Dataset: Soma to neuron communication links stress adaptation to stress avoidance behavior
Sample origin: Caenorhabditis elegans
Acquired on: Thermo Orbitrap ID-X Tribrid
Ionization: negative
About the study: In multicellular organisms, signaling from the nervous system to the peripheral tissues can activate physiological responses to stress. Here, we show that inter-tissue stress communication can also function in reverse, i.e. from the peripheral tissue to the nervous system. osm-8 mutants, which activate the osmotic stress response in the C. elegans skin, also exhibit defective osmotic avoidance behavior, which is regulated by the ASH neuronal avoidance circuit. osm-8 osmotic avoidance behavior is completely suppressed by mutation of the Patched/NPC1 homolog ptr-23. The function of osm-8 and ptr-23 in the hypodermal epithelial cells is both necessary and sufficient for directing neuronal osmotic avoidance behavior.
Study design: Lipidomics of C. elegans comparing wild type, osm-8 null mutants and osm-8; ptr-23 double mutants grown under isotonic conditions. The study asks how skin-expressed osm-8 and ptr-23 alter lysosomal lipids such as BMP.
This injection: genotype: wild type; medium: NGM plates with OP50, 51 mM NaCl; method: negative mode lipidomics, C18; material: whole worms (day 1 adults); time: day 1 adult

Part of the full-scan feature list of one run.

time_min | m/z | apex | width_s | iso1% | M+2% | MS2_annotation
0.68 | 355.1097 | 7.4e5 | 9 | 14 | 39 | C13H24ClN2O5S-
0.73 | 305.0229 | 9.3e5 | 5 | - | - |
0.75 | 277.1227 | 1.9e6 | 6 | 12 | - |
0.75 | 319.1333 | 1.7e6 | 6 | - | - | C13H23N2O5S-
0.83 | 361.1800 | 1.4e6 | 8 | 19 | 4 |
0.83 | 457.1613 | 7.8e5 | 9 | 26 | - |
0.86 | 299.0263 | 5.3e6 | 9 | 4 | 14 |
0.86 | 300.0258 | 9.5e5 | 9 | 9 | 10 |
0.98 | 358.9928 | 6.6e5 | 12 | 26 | 22 |
1.01 | 373.0449 | 2.9e6 | 14 | - | - |
1.01 | 374.0437 | 5.6e5 | 14 | - | - |
1.11 | 293.0701 | 2.4e6 | 20 | 8 | 10 |
1.11 | 374.2445 | 1.8e6 | 11 | 24 | - |
1.11 | 265.1478 | 1.6e6 | 14 | 18 | 8 |
1.11 | 293.1756 | 1.2e6 | 14 | 23 | - | C17H25O4-
1.11 | 434.2657 | 1.1e6 | 11 | 25 | - |
1.16 | 261.1494 | 1.2e6 | 11 | 17 | - | C16H21O3-
1.19 | 473.2178 | 7.7e7 | 12 | 28 | 5 |
1.19 | 367.0886 | 3.1e6 | 26 | - | - |
1.19 | 459.2021 | 1.5e6 | 12 | 24 | - |
1.19 | 449.1733 | 9.5e5 | 12 | 28 | 35 |
1.19 | 492.2728 | 6.1e5 | 9 | 20 | - |
1.21 | 433.0116 | 1.0e6 | 23 | 37 | 24 |
1.21 | 473.1953 | 6.3e5 | 12 | - | - |
1.29 | 436.2465 | 1.2e6 | 8 | 21 | - | C20H39NO7P-
1.31 | 445.1992 | 1.4e6 | 14 | - | - |
1.34 | 293.1245 | 2.5e6 | 11 | 10 | 7 |
1.39 | 265.1477 | 2.6e6 | 8 | 12 | 4 |
1.46 | 359.0471 | 7.0e5 | 12 | 15 | 14 |
1.77 | 600.3305 | 4.0e6 | 14 | 34 | 7 | C30H51NO9P-
1.80 | 441.1074 | 8.6e5 | 20 | 24 | 17 |
1.82 | 319.2277 | 5.7e5 | 26 | 23 | - | C20H31O3-
1.85 | 498.2623 | 2.9e6 | 9 | 27 | 6 | LPE 20:5, C25H42NO7P [M-H]-
1.87 | 323.1171 | 8.2e5 | 12 | 6 | 10 |
1.87 | 269.2121 | 5.6e5 | 49 | 21 | - | C16H29O3-
1.95 | 576.3304 | 8.1e5 | 14 | 33 | 6 |
2.15 | 328.2492 | 1.9e6 | 12 | 19 | - | C18H34NO4-
2.20 | 500.2779 | 1.0e6 | 9 | 26 | - |
2.23 | 602.3460 | 1.1e6 | 14 | 32 | 6 |
2.23 | 373.0448 | 7.7e5 | 12 | - | - |
2.23 | 316.2492 | 6.0e5 | 12 | 16 | - | C17H34NO4-
2.28 | 297.2434 | 1.2e6 | 113 | 21 | - | C18H33O3-
2.30 | 307.1221 | 4.1e6 | 12 | 9 | 9 |
2.30 | 291.0908 | 6.1e5 | 12 | 11 | 11 |
2.33 | 438.2622 | 7.6e5 | 8 | - | - |
2.38 | 540.3303 | 1.5e6 | 11 | 26 | - |
2.45 | 476.2779 | 4.6e6 | 8 | 28 | 4 | LPE 18:2, C23H44NO7P [M-H]-
2.51 | 578.3460 | 2.3e6 | 12 | 32 | 7 |
2.51 | 354.2646 | 7.7e5 | 12 | 22 | - | C20H36NO4-
2.53 | 438.2623 | 1.2e6 | 8 | 19 | - |
2.73 | 342.2647 | 7.4e6 | 12 | 22 | 2 |
2.76 | 404.2803 | 1.7e6 | 11 | 27 | - | C24H38NO4-
2.78 | 464.2779 | 3.0e6 | 8 | 24 | 4 |
2.81 | 299.2590 | 2.8e6 | 17 | 20 | 2 |
2.81 | 502.2935 | 1.5e6 | 8 | 31 | - | LPE 20:3, C25H46NO7P [M-H]-
2.86 | 566.3460 | 4.4e6 | 9 | 27 | 6 | C27H53NO9P-
2.86 | 604.3618 | 8.3e5 | 11 | 31 | 8 |
2.89 | 435.1512 | 1.3e6 | 12 | 15 | 14 |
2.91 | 439.2850 | 1.5e6 | 33 | - | - | C28H39O4-
2.94 | 301.1660 | 1.2e7 | 12 | 13 | 6 |
2.94 | 361.1869 | 6.0e6 | 12 | 14 | 8 |
2.96 | 380.2803 | 1.2e6 | 12 | 25 | 3 | C22H38NO4-
2.96 | 302.1653 | 8.0e5 | 12 | 21 | 13 |
2.96 | 456.8562 | 6.3e5 | 12 | 14 | - |
2.99 | 458.8536 | 8.0e5 | 12 | 12 | 48 |
3.01 | 464.2780 | 1.9e6 | 6 | 23 | - | LPE 17:1, C22H44NO7P [M-H]-
3.01 | 473.2824 | 1.8e6 | 6 | 28 | 6 |
3.06 | 435.2749 | 2.1e6 | 9 | 28 | 4 |
3.11 | 554.3461 | 6.6e5 | 9 | 31 | 7 |
3.16 | 427.1098 | 7.4e5 | 9 | 23 | 16 |
3.19 | 356.2803 | 1.4e6 | 11 | 27 | - | C20H38NO4-
3.19 | 287.2016 | 1.2e6 | 12 | 21 | - |
3.21 | 478.2936 | 2.7e7 | 8 | 24 | 4 | C23H45NO7P-
3.21 | 374.2908 | 1.6e6 | 11 | 26 | - | C20H40NO5-
3.21 | 314.2700 | 1.4e6 | 11 | 22 | - | C18H36NO3-
3.27 | 275.2015 | 4.4e6 | 12 | 19 | 2 |
3.27 | 441.2027 | 2.4e6 | 6 | 26 | - |
3.29 | 587.4056 | 9.6e6 | 11 | 29 | 6 |
3.29 | 580.3617 | 6.7e6 | 9 | 33 | 7 |
3.29 | 452.2779 | 4.6e6 | 6 | 24 | 3 | LPE 16:0, C21H44NO7P [M-H]-
3.29 | 586.3994 | 5.8e5 | 9 | - | - |
3.29 | 313.2747 | 5.6e5 | 21 | 20 | - |
3.34 | 299.2015 | 1.1e6 | 11 | 17 | - |
3.34 | 310.2386 | 8.0e5 | 11 | 17 | - | C18H32NO3-
3.44 | 478.2936 | 9.7e6 | 8 | 25 | 4 |
3.44 | 485.3375 | 2.3e6 | 6 | 26 | - |
3.47 | 506.2885 | 4.7e6 | 6 | 25 | - | C24H45NO8P-
3.47 | 475.3273 | 2.7e6 | 11 | 29 | 5 |
3.49 | 251.2015 | 1.7e6 | 9 | 15 | - |
3.49 | 504.3092 | 1.1e6 | 6 | 27 | - | C25H47NO7P-
3.49 | 437.2905 | 7.5e5 | 14 | 27 | - |
3.49 | 382.2960 | 6.8e5 | 8 | 27 | - |
3.52 | 568.3618 | 2.0e6 | 8 | 28 | - |
3.54 | 509.1701 | 6.1e5 | 17 | 27 | - |
3.60 | 301.2069 | 1.1e6 | 8 | 26 | - |
3.62 | 301.2172 | 1.9e8 | 8 | 21 | 2 |
3.62 | 466.2935 | 8.2e6 | 8 | 25 | 4 |
3.62 | 257.2273 | 4.5e6 | 8 | 21 | - |
3.62 | 383.2200 | 3.4e6 | 8 | 23 | - |
3.62 | 603.4416 | 3.2e6 | 6 | 35 | - | C40H59O4-
3.62 | 646.5049 | 1.7e6 | 6 | 46 | - |
3.62 | 625.4232 | 7.5e5 | 8 | 41 | - | C40H58NaO4-
3.65 | 404.3014 | 4.5e6 | 6 | 26 | 2 | C21H42NO6-
3.65 | 312.2542 | 3.0e6 | 8 | 20 | - | C18H34NO3-
3.65 | 344.2803 | 1.0e6 | 6 | - | - | C19H38NO4-
3.70 | 339.2901 | 6.7e5 | 46 | 21 | - | C21H39O3-
3.72 | 289.2172 | 1.8e6 | 9 | 21 | - |
3.72 | 370.2960 | 1.1e6 | 8 | 26 | - |
3.72 | 413.2905 | 9.3e5 | 11 | 23 | - | C23H41O6-
3.75 | 695.3113 | 7.8e6 | 8 | 38 | 9 |
3.75 | 299.2590 | 6.5e5 | 15 | 30 | - |
3.77 | 277.2172 | 2.3e7 | 8 | 18 | 2 |
3.77 | 341.2694 | 4.3e6 | 8 | 22 | - | C20H37O4-
3.80 | 594.3773 | 5.0e6 | 6 | 33 | 6 |
3.85 | 265.2171 | 3.5e6 | 8 | 17 | - |
3.87 | 369.2432 | 6.0e5 | 8 | 28 | - |
3.90 | 492.3092 | 3.3e6 | 8 | 30 | - |
3.90 | 441.1074 | 6.3e5 | 12 | 28 | - |
3.92 | 381.3370 | 7.3e5 | 32 | - | - |
3.92 | 439.3061 | 7.0e5 | 11 | 25 | - |
3.95 | 303.2329 | 5.1e7 | 9 | 20 | 2 | C20H32O2 [M-H]-
3.95 | 385.2356 | 1.2e6 | 9 | 23 | - |
3.95 | 509.1701 | 7.1e5 | 8 | 32 | 16 |
4.00 | 384.3116 | 1.7e6 | 8 | 25 | - | C22H42NO4-
4.00 | 582.3774 | 1.2e6 | 6 | 34 | - | LPC 18:0, C26H54NO7P [M+CH3COO]-
4.00 | 431.3162 | 7.5e5 | 6 | 25 | - |
4.02 | 253.2172 | 1.3e7 | 8 | 16 | 1 |
4.05 | 450.2986 | 6.8e5 | 6 | - | - | C22H45NO6P-
4.08 | 401.2905 | 2.3e6 | 12 | 25 | - | C22H41O6-
4.08 | 291.2328 | 1.7e6 | 9 | 23 | - |
4.10 | 375.1845 | 5.6e6 | 11 | 9 | 10 |
4.10 | 489.3430 | 1.6e6 | 6 | 28 | - |
4.13 | 480.3092 | 8.4e6 | 6 | 26 | 4 |
4.13 | 313.2747 | 8.8e5 | 8 | 20 | - |
4.18 | 916.5327 | 8.1e5 | 11 | 70 | - |
4.23 | 279.2329 | 6.9e7 | 8 | 19 | 2 |
4.23 | 361.2357 | 1.8e6 | 6 | 23 | - |
4.28 | 389.2905 | 1.7e6 | 6 | 24 | - |
4.30 | 478.3299 | 1.4e6 | 6 | 27 | - |
4.35 | 422.3501 | 3.2e6 | 8 | 25 | - |
4.35 | 415.3062 | 2.5e6 | 15 | 25 | 4 | C23H43O6-
4.35 | 507.3324 | 6.9e5 | 6 | 29 | - |
4.43 | 503.2139 | 1.0e6 | 9 | 30 | 12 |
4.48 | 464.3143 | 1.0e7 | 8 | 23 | 4 | C23H47NO6P-
4.51 | 305.2486 | 4.9e7 | 8 | 21 | 2 |
4.51 | 396.2177 | 1.2e6 | 8 | 22 | - |
4.51 | 387.2513 | 1.1e6 | 8 | 24 | - |
4.58 | 466.3299 | 7.0e6 | 6 | 26 | 4 |
4.58 | 494.3248 | 1.1e6 | 6 | 21 | - | LPE 19:0, C24H50NO7P [M-H]-
4.58 | 398.3272 | 6.6e5 | 6 | - | - |
4.61 | 267.2329 | 8.4e7 | 8 | 18 | 1 |
4.61 | 349.2356 | 1.9e6 | 8 | 17 | 98 | C19H34NaO4-
4.63 | 449.2032 | 6.0e5 | 11 | 20 | 12 |
4.71 | 293.2485 | 2.2e6 | 9 | 21 | - | C19H33O2-
4.76 | 495.1724 | 7.9e5 | 17 | - | - |
4.86 | 255.2329 | 1.5e8 | 8 | 17 | 1 |
4.86 | 337.2360 | 3.0e6 | 8 | 20 | - |
4.86 | 511.4729 | 1.1e6 | 6 | 27 | - | C32H63O4-
4.89 | 255.2409 | 1.3e6 | 5 | - | - |
4.89 | 386.3274 | 5.9e5 | 8 | - | - |
4.96 | 281.2486 | 1.8e8 | 8 | 19 | 1 |
4.96 | 363.2513 | 4.3e6 | 8 | 18 | - | C20H36NaO4-
4.96 | 563.5043 | 1.9e6 | 6 | 35 | - | C36H67O4-
4.96 | 295.2641 | 9.4e5 | 8 | 23 | - |
5.01 | 478.3300 | 7.4e5 | 8 | 25 | - | C24H49NO6P-
5.04 | 429.3218 | 1.8e6 | 8 | 26 | - | C24H45O6-
5.12 | 508.3406 | 1.3e6 | 6 | 26 | - | LPE 20:0, C25H52NO7P [M-H]-
5.22 | 307.2642 | 9.1e6 | 8 | 23 | 2 |
5.22 | 383.3527 | 8.5e5 | 9 | 29 | - |
5.32 | 269.2486 | 2.8e7 | 8 | 18 | 1 |
5.32 | 351.2514 | 9.2e5 | 8 | 21 | - |
5.37 | 417.3219 | 1.5e7 | 6 | 24 | 3 |
5.50 | 896.5647 | 9.4e5 | 9 | 58 | 19 |
5.50 | 856.5122 | 7.3e5 | 9 | 55 | 15 | PC 38:10, C46H72NO8P [M+CH3COO]-
5.52 | 269.2486 | 1.3e7 | 8 | 19 | - |
5.55 | 413.3270 | 7.2e5 | 8 | 27 | - |
5.55 | 559.4578 | 5.9e5 | 8 | 42 | - |
5.60 | 295.2643 | 1.0e7 | 8 | 20 | - |
5.70 | 355.3215 | 1.1e6 | 9 | 26 | - | C22H43O3-
5.72 | 832.5126 | 6.4e5 | 12 | 66 | 18 | PC 36:8, C44H72NO8P [M+CH3COO]-
5.75 | 522.3562 | 5.8e5 | 8 | 30 | - | LPE 21:0, C26H54NO7P [M-H]-
5.83 | 295.2641 | 6.3e7 | 8 | 20 | 2 |
5.83 | 377.2669 | 1.8e6 | 8 | 22 | - | C21H38NaO4-
5.85 | 797.4388 | 1.2e6 | 8 | 50 | 13 |
5.98 | 870.5276 | 2.4e6 | 9 | 60 | 18 | PC 39:10, C47H74NO8P [M+CH3COO]-
6.00 | 753.4490 | 1.4e6 | 8 | 46 | 12 |
6.05 | 443.2472 | 2.6e7 | 9 | 21 | 9 |
6.08 | 858.5276 | 7.0e6 | 9 | 55 | 17 | PC 38:9, C46H74NO8P [M+CH3COO]-
6.26 | 283.2642 | 1.7e8 | 8 | 19 | 1 |
6.26 | 365.2670 | 3.7e6 | 9 | 23 | 3 |
6.26 | 567.5355 | 1.7e6 | 8 | 47 | 8 | C36H71O4-
6.28 | 401.3269 | 2.3e6 | 6 | 23 | 3 |
6.28 | 283.2561 | 8.1e5 | 8 | 26 | - |
6.28 | 625.5773 | 7.9e5 | 6 | 46 | - |
6.28 | 283.2513 | 6.3e5 | 9 | - | - |
6.31 | 309.2798 | 6.1e6 | 8 | 22 | 2 |
6.36 | 846.5279 | 9.2e5 | 9 | 52 | 18 | PC 37:8, C45H74NO8P [M+CH3COO]-
6.36 | 411.3476 | 7.6e5 | 8 | 26 | - | C25H47O4-
6.46 | 834.5281 | 1.5e6 | 11 | 55 | 15 | PC 36:7, C44H74NO8P [M+CH3COO]-
6.49 | 409.3683 | 5.2e6 | 8 | 30 | 4 |
6.61 | 884.5437 | 3.8e7 | 12 | 55 | 16 | PC 40:10, C48H76NO8P [M+CH3COO]-
6.61 | 309.2797 | 5.9e5 | 9 | 20 | - |
6.69 | 538.4110 | 4.6e6 | 8 | 34 | 6 |
6.76 | 346.1769 | 1.7e6 | 9 | 18 | - | C18H24N3O4-
6.79 | 564.3439 | 4.6e6 | 9 | 35 | 6 |
6.79 | 517.2658 | 1.1e6 | 11 | 32 | 15 |
6.87 | 297.2798 | 3.7e6 | 8 | 20 | 2 |
6.87 | 810.5068 | 1.1e6 | 8 | 46 | 15 | C47H74NO8P [M-H]-
6.89 | 872.5431 | 1.6e6 | 9 | 56 | 16 | PC 39:9, C47H76NO8P [M+CH3COO]-
6.99 | 441.3581 | 7.2e5 | 8 | 26 | - |
7.02 | 782.4756 | 2.3e6 | 8 | 52 | 15 | PE 40:10, C45H70NO8P [M-H]-
7.04 | 860.5434 | 1.5e7 | 12 | 53 | 15 | PC 38:8, C46H76NO8P [M+CH3COO]-
7.10 | 822.5281 | 1.0e6 | 9 | 52 | 19 | PC 35:6, C43H74NO8P [M+CH3COO]-
7.15 | 297.2798 | 7.8e6 | 8 | 19 | 2 |
7.17 | 848.5434 | 2.2e6 | 11 | 49 | 17 | PC 37:7, C45H76NO8P [M+CH3COO]-
7.20 | 563.2350 | 7.4e5 | 11 | 30 | 11 |
7.22 | 383.3526 | 1.4e6 | 11 | 28 | - | C24H47O3-
7.25 | 425.3633 | 1.7e7 | 8 | 27 | 4 | C26H49O4-
7.30 | 886.5591 | 1.6e7 | 12 | 53 | 17 | PC 40:9, C48H78NO8P [M+CH3COO]-
7.40 | 798.5283 | 9.0e5 | 17 | 53 | 14 | PC 33:4, C41H74NO8P [M+CH3COO]-
7.42 | 881.5171 | 3.2e6 | 8 | 52 | 17 | PI 38:6, C47H79O13P [M-H]-
7.45 | 810.5281 | 5.3e6 | 9 | 50 | 14 | PC 34:5, C42H74NO8P [M+CH3COO]-
7.50 | 409.3108 | 3.6e6 | 9 | 31 | 4 |
7.50 | 758.4757 | 1.6e6 | 8 | 44 | 13 | PE 38:8, C43H70NO8P [M-H]-
7.53 | 323.2954 | 1.2e6 | 8 | 23 | - |
7.60 | 874.5592 | 1.1e6 | 12 | 47 | 16 | PC 39:8, C47H78NO8P [M+CH3COO]-
7.63 | 836.5434 | 4.5e6 | 14 | 55 | 15 | PC 36:6, C44H76NO8P [M+CH3COO]-
7.65 | 886.5591 | 1.3e7 | 9 | 57 | 17 | PC 40:9, C48H78NO8P [M+CH3COO]-
7.81 | 784.4915 | 2.0e6 | 8 | 51 | 13 | PE 40:9, C45H72NO8P [M-H]-
7.86 | 812.5440 | 6.1e5 | 12 | 48 | 14 |
7.91 | 786.5282 | 5.6e5 | 9 | 41 | - | PC 32:3, C40H74NO8P [M+CH3COO]-
7.93 | 708.4603 | 1.0e6 | 8 | 44 | 12 | PE 34:5, C39H68NO8P [M-H]-
8.01 | 862.5592 | 1.8e7 | 14 | 55 | 16 | PC 38:7, C46H78NO8P [M+CH3COO]-
8.03 | 888.5744 | 1.5e6 | 9 | 54 | 20 | PC 40:8, C48H80NO8P [M+CH3COO]-
8.08 | 824.5438 | 1.3e7 | 9 | 50 | 14 | PC 35:5, C43H76NO8P [M+CH3COO]-
8.13 | 820.5123 | 8.3e5 | 8 | 53 | 16 | C45H75NO10P-
8.13 | 337.3110 | 6.7e5 | 9 | 26 | - |
8.16 | 311.2954 | 1.5e7 | 8 | 22 | 2 |
8.19 | 812.5438 | 1.9e6 | 9 | 44 | 14 |
8.24 | 437.3996 | 2.2e6 | 9 | 30 | 4 |
8.26 | 850.5590 | 4.3e6 | 12 | 54 | 17 | PC 37:6, C45H78NO8P [M+CH3COO]-
8.26 | 259.1185 | 7.0e5 | 899 | - | - | C12H19O6-
8.26 | 869.5172 | 6.0e5 | 9 | 55 | 16 | PI 37:5, C46H79O13P [M-H]-
8.26 | 777.4703 | 5.7e5 | 8 | 46 | 12 |
8.26 | 439.4153 | 5.5e5 | 9 | 33 | - |
8.29 | 382.3324 | 1.1e6 | 9 | 26 | - | C23H44NO3-
8.31 | 800.5439 | 1.6e6 | 9 | - | - | PC 33:3, C41H76NO8P [M+CH3COO]-
8.36 | 788.5227 | 1.4e6 | 9 | 50 | 15 | C45H75NO8P-
8.41 | 750.5071 | 1.2e6 | 8 | 45 | 12 | C42H74NO8P [M-H]-
8.49 | 888.5748 | 1.3e7 | 12 | 57 | 17 | PC 40:8, C48H80NO8P [M+CH3COO]-
8.49 | 733.4808 | 1.3e6 | 9 | 48 | 12 | C42H70O8P-
8.57 | 760.4914 | 2.4e6 | 9 | 49 | 12 | PE 38:7, C43H72NO8P [M-H]-
8.59 | 566.4423 | 3.0e6 | 8 | 36 | 7 |
8.62 | 800.5438 | 2.3e6 | 12 | 46 | 13 | PC 33:3, C41H76NO8P [M+CH3COO]-
8.64 | 722.4760 | 2.2e6 | 8 | 47 | 11 | PE 35:5, C40H70NO8P [M-H]-
8.64 | 895.5326 | 9.0e5 | 6 | 51 | 19 | PI 39:6, C48H81O13P [M-H]-
8.67 | 812.5438 | 9.4e5 | 8 | 47 | 13 | PC 34:4, C42H76NO8P [M+CH3COO]-
8.72 | 788.5439 | 1.0e6 | 9 | 49 | 12 |
8.72 | 808.5126 | 8.7e5 | 9 | 52 | 16 |
8.74 | 838.5592 | 3.3e6 | 20 | 51 | 14 | PC 36:5, C44H78NO8P [M+CH3COO]-
8.74 | 710.4759 | 8.5e5 | 9 | 38 | 9 |
8.79 | 864.5746 | 4.8e6 | 11 | 54 | 17 | PC 38:6, C46H80NO8P [M+CH3COO]-
8.84 | 850.5594 | 1.9e7 | 11 | 54 | 15 | PC 37:6, C45H78NO8P [M+CH3COO]-
8.87 | 814.5382 | 6.2e5 | 11 | 46 | 13 | C47H77NO8P-
8.92 | 888.5746 | 9.1e5 | 9 | 55 | 15 | PC 40:8, C48H80NO8P [M+CH3COO]-
8.97 | 788.5439 | 2.5e6 | 9 | 50 | 12 |
8.97 | 876.5747 | 9.3e5 | 12 | 54 | 18 | PC 39:7, C47H80NO8P [M+CH3COO]-
9.07 | 786.5070 | 1.2e6 | 9 | 50 | 13 | PE 40:8, C45H74NO8P [M-H]-
9.10 | 660.4606 | 5.9e5 | 8 | 44 | - |
9.12 | 826.5595 | 3.6e6 | 11 | 49 | 14 |
9.15 | 748.4912 | 8.4e5 | 11 | 46 | 13 | PE 37:6, C42H72NO8P [M-H]-
9.18 | 698.4759 | 1.0e6 | 11 | 43 | 10 | PE 33:3, C38H70NO8P [M-H]-
9.20 | 814.5595 | 3.0e6 | 9 | 50 | 13 | PC 34:3, C42H78NO8P [M+CH3COO]-
9.20 | 776.5441 | 1.2e6 | 9 | 45 | 11 |
9.23 | 776.5225 | 1.3e6 | 8 | 52 | 13 | C44H76NO8P [M-H]-
9.23 | 627.5202 | 1.2e6 | 9 | 39 | - |
9.25 | 883.5328 | 5.7e6 | 8 | 55 | 15 |
9.25 | 453.3946 | 2.2e6 | 9 | 32 | 6 | C28H53O4-
9.25 | 710.4759 | 6.4e5 | 9 | 43 | 11 |
9.30 | 325.3111 | 9.3e6 | 8 | 23 | 2 |
9.33 | 629.5358 | 1.5e7 | 8 | 40 | 8 |
9.33 | 736.4912 | 6.3e5 | 9 | 46 | 13 | PE 36:5, C41H72NO8P [M-H]-
9.33 | 788.5436 | 6.0e5 | 9 | 51 | - | PC 32:2, C40H76NO8P [M+CH3COO]-
9.35 | 890.5902 | 3.3e6 | 9 | 54 | 16 | PC 40:7, C48H82NO8P [M+CH3COO]-
9.40 | 826.5594 | 3.6e6 | 11 | 54 | - |
9.43 | 838.5591 | 5.0e6 | 9 | 50 | - | PC 36:5, C44H78NO8P [M+CH3COO]-
9.43 | 762.5069 | 5.9e5 | 9 | 45 | - | PE 38:6, C43H74NO8P [M-H]-
9.48 | 748.4914 | 3.1e6 | 9 | 47 | 13 | PE 37:6, C42H72NO8P [M-H]-
9.50 | 864.5751 | 3.7e7 | 11 | 51 | 15 | PC 38:6, C46H80NO8P [M+CH3COO]-
9.50 | 724.4917 | 1.1e6 | 8 | 48 | 12 | PE 35:4, C40H72NO8P [M-H]-
9.53 | 814.5595 | 8.3e5 | 12 | - | - | PC 34:3, C42H78NO8P [M+CH3COO]-
9.58 | 686.4760 | 1.7e6 | 9 | 40 | 11 |
9.58 | 648.4606 | 6.4e5 | 9 | 34 | - | PE 29:0, C34H68NO8P [M-H]-
9.66 | 840.5747 | 4.4e6 | 20 | - | - |
9.68 | 798.5281 | 7.4e5 | 8 | 40 | 12 |
9.71 | 802.5594 | 5.3e6 | 9 | 47 | 14 | PC 33:2, C41H78NO8P [M+CH3COO]-
9.71 | 852.5746 | 4.8e6 | 11 | 55 | 15 | PC 37:5, C45H80NO8P [M+CH3COO]-
9.71 | 740.5457 | 4.1e6 | 9 | 44 | 11 |
9.71 | 764.5436 | 5.6e5 | 9 | 38 | 12 | PC 30:0, C38H76NO8P [M+CH3COO]-
9.78 | 842.5812 | 6.4e5 | 20 | - | - |
9.81 | 776.5439 | 9.3e5 | 9 | 53 | 10 | PC 31:1, C39H76NO8P [M+CH3COO]-
9.83 | 712.4916 | 7.1e5 | 9 | 46 | 10 | PE 34:3, C39H72NO8P [M-H]-
9.86 | 674.4759 | 9.7e5 | 8 | 42 | 8 | PE 31:1, C36H70NO8P [M-H]-
9.91 | 790.5384 | 4.6e6 | 9 | 51 | 14 | C45H77NO8P-
9.91 | 890.5903 | 3.3e6 | 14 | 54 | 18 | PC 40:7, C48H82NO8P [M+CH3COO]-
9.94 | 828.5751 | 7.9e5 | 9 | 53 | 20 |
9.96 | 790.5598 | 8.8e5 | 9 | 47 | 14 | C42H81NO10P-
10.04 | 724.4917 | 1.2e6 | 12 | 52 | 13 | PE 35:4, C40H72NO8P [M-H]-
10.06 | 802.5595 | 3.0e6 | 11 | 49 | 14 | PC 33:2, C41H78NO8P [M+CH3COO]-
10.06 | 814.5595 | 9.9e5 | 12 | 51 | - | PC 34:3, C42H78NO8P [M+CH3COO]-
10.09 | 736.4918 | 1.2e7 | 9 | 45 | 11 |
10.11 | 822.5280 | 1.8e6 | 8 | 51 | 14 | C45H77NO10P-
10.11 | 728.5233 | 5.6e5 | 9 | 42 | 15 | C40H76NO8P [M-H]-
10.14 | 585.3288 | 1.9e7 | 9 | 40 | 11 |
10.14 | 840.5748 | 5.6e6 | 12 | 50 | 13 |
10.16 | 762.5072 | 2.2e7 | 11 | 47 | 13 | PE 38:6, C43H74NO8P [M-H]-
10.24 | 852.5747 | 8.6e6 | 11 | 52 | 16 | PC 37:5, C45H80NO8P [M+CH3COO]-
10.27 | 719.4887 | 1.4e7 | 9 | 48 | 13 |
10.29 | 828.5751 | 2.9e6 | 12 | 47 | 14 | PC 35:3, C43H80NO8P [M+CH3COO]-
10.32 | 790.5594 | 5.6e5 | 11 | 45 | - | PC 32:1, C40H78NO8P [M+CH3COO]-
10.34 | 750.5070 | 1.2e6 | 12 | 44 | 12 | PE 37:5, C42H74NO8P [M-H]-
10.34 | 659.5464 | 9.4e5 | 9 | 47 | 11 |
10.37 | 700.4917 | 3.0e6 | 9 | 43 | 10 | PE 33:2, C38H72NO8P [M-H]-
10.37 | 662.4762 | 8.0e5 | 8 | 36 | 10 | PE 30:0, C35H70NO8P [M-H]-
10.39 | 712.4916 | 5.6e5 | 11 | 48 | 16 | PE 34:3, C39H72NO8P [M-H]-
10.42 | 866.5905 | 1.2e7 | 11 | 52 | 16 | PC 38:5, C46H82NO8P [M+CH3COO]-
10.44 | 738.5074 | 1.1e6 | 18 | 41 | - | PE 36:4, C41H74NO8P [M-H]-
10.49 | 674.4760 | 1.7e6 | 8 | 41 | 9 | PE 31:1, C36H70NO8P [M-H]-
10.52 | 467.4466 | 7.4e5 | 8 | 34 | - |
10.57 | 339.3266 | 1.3e7 | 9 | 23 | 3 |
10.60 | 828.5752 | 1.1e7 | 11 | 48 | 14 |
10.60 | 790.5595 | 2.9e6 | 14 | 47 | 11 | PC 32:1, C40H78NO8P [M+CH3COO]-
10.60 | 852.5747 | 2.0e6 | 11 | 55 | - | PC 37:5, C45H80NO8P [M+CH3COO]-
10.65 | 796.6527 | 2.0e6 | 9 | 48 | 13 |
10.65 | 778.5386 | 6.7e5 | 9 | 51 | 13 |
10.67 | 410.3636 | 7.2e5 | 9 | 27 | - | C25H48NO3-
10.72 | 712.4917 | 3.7e6 | 8 | 45 | 11 | PE 34:3, C39H72NO8P [M-H]-
10.75 | 700.4916 | 1.7e6 | 11 | 44 | 11 | PE 33:2, C38H72NO8P [M-H]-
10.80 | 738.5073 | 4.4e6 | 9 | 46 | 12 |
10.82 | 816.5750 | 4.7e6 | 11 | 51 | 13 | PC 34:2, C42H80NO8P [M+CH3COO]-
10.85 | 892.6059 | 1.5e6 | 9 | 51 | 16 | PC 40:6, C48H84NO8P [M+CH3COO]-
10.85 | 792.5534 | 1.0e6 | 9 | 51 | 13 |
10.87 | 773.5328 | 1.1e6 | 8 | 52 | 13 | PG 36:2, C42H79O10P [M-H]-
10.90 | 750.5073 | 2.1e7 | 9 | 46 | 12 |
10.95 | 726.5073 | 9.7e5 | 12 | 41 | 12 | PE 35:3, C40H74NO8P [M-H]-
10.98 | 695.4887 | 1.6e6 | 11 | 48 | 13 |
11.00 | 866.5904 | 4.2e6 | 9 | 55 | 15 | PC 38:5, C46H82NO8P [M+CH3COO]-
11.05 | 738.5073 | 2.5e6 | 9 | 44 | 11 | PE 36:4, C41H74NO8P [M-H]-
11.05 | 754.5383 | 1.2e6 | 9 | 47 | 11 | C42H78NO8P [M-H]-
11.08 | 878.5907 | 1.9e7 | 9 | 52 | 16 | PC 39:6, C47H82NO8P [M+CH3COO]-
11.08 | 806.5332 | 1.3e6 | 8 | 48 | 13 |
11.10 | 764.5227 | 4.1e6 | 9 | 52 | 14 | PE 38:5, C43H76NO8P [M-H]-
11.20 | 854.5905 | 4.3e6 | 11 | 51 | 17 | PC 37:4, C45H82NO8P [M+CH3COO]-
11.23 | 774.5282 | 7.1e5 | 12 | 44 | - |
11.26 | 816.5752 | 3.1e6 | 9 | 50 | 12 | PC 34:2, C42H80NO8P [M+CH3COO]-
11.28 | 800.5439 | 1.3e6 | 11 | 44 | 14 |
11.31 | 750.5073 | 1.1e7 | 9 | 49 | 13 | PE 37:5, C42H74NO8P [M-H]-
11.31 | 726.5074 | 2.6e6 | 12 | 46 | 13 | PE 35:3, C40H74NO8P [M-H]-
11.33 | 776.5225 | 1.3e6 | 14 | 47 | 12 | PE 39:6, C44H76NO8P [M-H]-
11.36 | 842.5907 | 1.4e7 | 12 | 49 | 14 |
11.36 | 688.4918 | 4.7e6 | 15 | 41 | 10 |
11.38 | 721.5045 | 2.9e6 | 12 | 47 | 14 |
11.41 | 804.5754 | 4.1e6 | 14 | 48 | 14 |
11.43 | 792.5541 | 6.3e5 | 9 | 56 | 17 |
11.51 | 804.5537 | 2.0e6 | 9 | 56 | 13 | C46H80NO8P [M-H]-
11.53 | 714.5075 | 3.0e6 | 11 | 43 | 10 |
11.59 | 816.5753 | 8.3e6 | 11 | 50 | 13 | PC 34:2, C42H80NO8P [M+CH3COO]-
11.59 | 726.5074 | 3.1e6 | 9 | 49 | 12 |
11.61 | 655.5516 | 6.6e5 | 9 | 51 | - |
11.66 | 830.5908 | 3.1e6 | 9 | 51 | 15 | PC 35:2, C43H82NO8P [M+CH3COO]-
11.66 | 738.5074 | 1.7e6 | 9 | 46 | 12 | PE 36:4, C41H74NO8P [M-H]-
11.71 | 764.5228 | 1.7e6 | 9 | 53 | 11 | PE 38:5, C43H76NO8P [M-H]-
11.74 | 657.5674 | 3.4e7 | 8 | 41 | 10 |
11.74 | 854.5904 | 2.7e6 | 11 | 58 | 17 | PC 37:4, C45H82NO8P [M+CH3COO]-
11.79 | 776.5227 | 3.1e6 | 9 | 50 | 13 | PE 39:6, C44H76NO8P [M-H]-
11.79 | 892.6060 | 1.4e6 | 11 | 54 | 20 | PC 40:6, C48H84NO8P [M+CH3COO]-
11.79 | 768.5540 | 1.1e6 | 11 | 41 | 16 | C43H80NO8P [M-H]-
11.81 | 671.5466 | 3.2e7 | 9 | 42 | 10 |
11.84 | 811.6190 | 8.7e6 | 11 | 45 | 13 |
11.84 | 866.5903 | 3.9e6 | 11 | 54 | - | PC 38:5, C46H82NO8P [M+CH3COO]-
11.89 | 752.5228 | 3.1e6 | 11 | 48 | 11 | PE 37:4, C42H76NO8P [M-H]-
11.89 | 721.5044 | 2.5e6 | 11 | 49 | 14 |
11.94 | 353.3422 | 4.7e6 | 8 | 23 | 3 |
11.99 | 726.5073 | 1.8e6 | 8 | 43 | 10 |
11.99 | 788.5438 | 7.9e5 | 9 | 50 | 13 |
12.02 | 714.5074 | 6.9e6 | 9 | 44 | 11 | PE 34:2, C39H74NO8P [M-H]-
12.02 | 868.6062 | 5.7e6 | 12 | 54 | 16 | PC 38:4, C46H84NO8P [M+CH3COO]-
12.04 | 676.4917 | 1.9e6 | 9 | 39 | 11 | PE 31:0, C36H72NO8P [M-H]-
12.07 | 880.6060 | 4.0e6 | 11 | 52 | 16 | PC 39:5, C47H84NO8P [M+CH3COO]-
12.09 | 740.5232 | 1.4e7 | 9 | 45 | 11 |
12.12 | 702.5075 | 3.7e6 | 11 | 43 | 10 |
12.12 | 582.5101 | 2.1e6 | 8 | 39 | 8 | C35H68NO5-
12.17 | 792.5752 | 9.6e5 | 11 | 51 | 12 | PC 32:0, C40H80NO8P [M+CH3COO]-
12.27 | 804.5753 | 1.5e6 | 9 | 49 | 12 |
12.35 | 714.5073 | 5.3e6 | 9 | 42 | 10 |
12.37 | 830.5911 | 1.9e7 | 11 | 49 | 13 | PC 35:2, C43H82NO8P [M+CH3COO]-
12.40 | 671.5465 | 1.3e7 | 8 | 43 | 11 |
12.40 | 728.5230 | 1.5e6 | 9 | 41 | 10 | PE 35:2, C40H76NO8P [M-H]-
12.47 | 734.5125 | 1.5e6 | 8 | 48 | 11 |
12.47 | 794.5695 | 5.7e5 | 9 | 50 | 14 |
